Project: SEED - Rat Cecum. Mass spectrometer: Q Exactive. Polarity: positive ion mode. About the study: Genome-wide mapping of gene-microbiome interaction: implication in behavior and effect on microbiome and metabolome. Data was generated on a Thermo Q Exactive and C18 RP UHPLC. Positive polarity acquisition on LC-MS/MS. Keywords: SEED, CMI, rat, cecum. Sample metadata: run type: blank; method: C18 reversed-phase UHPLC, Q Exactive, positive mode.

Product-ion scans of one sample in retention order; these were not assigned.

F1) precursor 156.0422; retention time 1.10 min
72.937; 72
74.097; 22
90.948; 21
113.964; 88
114.966; 15
115.964; 14
130.063; 12
131.974; 43
132.977; 5
156.042; 100

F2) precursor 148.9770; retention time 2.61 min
89.940; 39
90.904; 58
97.008; 42
105.963; 67
107.951; 62
107.959; 78
121.029; 49
125.961; 51
130.967; 62
148.978; 100

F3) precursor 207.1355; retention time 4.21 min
84.960; 100
102.970; 28
125.986; 9
143.996; 34
149.059; 7
207.136; 39

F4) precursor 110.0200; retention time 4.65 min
67.055; 13
72.937; 9
77.999; 8
87.004; 100
96.009; 10

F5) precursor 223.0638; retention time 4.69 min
58.066; 13
108.865; 14
139.003; 14
139.925; 16
141.922; 13
176.981; 24
199.997; 65
215.130; 16
223.064; 100

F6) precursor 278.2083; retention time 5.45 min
80.948; 100
90.976; 11
255.022; 12
278.208; 33

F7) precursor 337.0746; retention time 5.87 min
80.948; 7
337.073; 100

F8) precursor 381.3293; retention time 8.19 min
129.047; 20
131.027; 2
145.043; 23
152.846; 1
193.904; 2
277.852; 2
363.318; 6
365.299; 2
381.329; 100

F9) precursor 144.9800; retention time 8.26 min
62.929; 21
103.955; 21
121.966; 100

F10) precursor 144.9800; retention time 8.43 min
62.929; 22
103.955; 21
121.966; 100

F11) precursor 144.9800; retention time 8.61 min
62.929; 23
103.956; 22
121.966; 100

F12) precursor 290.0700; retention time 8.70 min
55.074; 6
72.999; 7
125.997; 8
139.923; 11
150.992; 7
153.902; 7
265.044; 13
267.058; 100

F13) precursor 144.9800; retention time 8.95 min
62.929; 21
103.955; 20
121.966; 100

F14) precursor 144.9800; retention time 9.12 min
62.929; 21
103.955; 19
121.966; 100

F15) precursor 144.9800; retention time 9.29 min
62.929; 19
103.955; 15
121.966; 100

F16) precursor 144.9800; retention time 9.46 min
62.929; 18
103.955; 12
121.966; 100

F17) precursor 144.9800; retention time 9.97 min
62.929; 18
103.955; 13
121.966; 100

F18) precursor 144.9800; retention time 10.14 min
62.929; 21
103.955; 14
121.966; 100

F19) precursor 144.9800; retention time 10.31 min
62.929; 18
103.955; 13
121.966; 100

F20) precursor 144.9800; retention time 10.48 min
62.929; 20
103.956; 14
121.966; 100

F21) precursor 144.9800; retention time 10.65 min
62.929; 19
103.955; 15
121.966; 100

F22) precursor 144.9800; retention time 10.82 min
62.929; 20
103.955; 16
121.966; 100

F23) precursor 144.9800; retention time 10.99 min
62.929; 21
103.955; 16
121.966; 100

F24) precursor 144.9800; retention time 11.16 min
62.929; 19
103.955; 16
121.966; 100

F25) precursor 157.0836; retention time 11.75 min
57.061; 55
58.065; 100
58.911; 45
74.938; 63
102.091; 64
115.964; 80
131.015; 52

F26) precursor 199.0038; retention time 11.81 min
90.977; 24
91.054; 100
92.058; 11
106.066; 4
148.977; 5
156.176; 5
181.102; 5
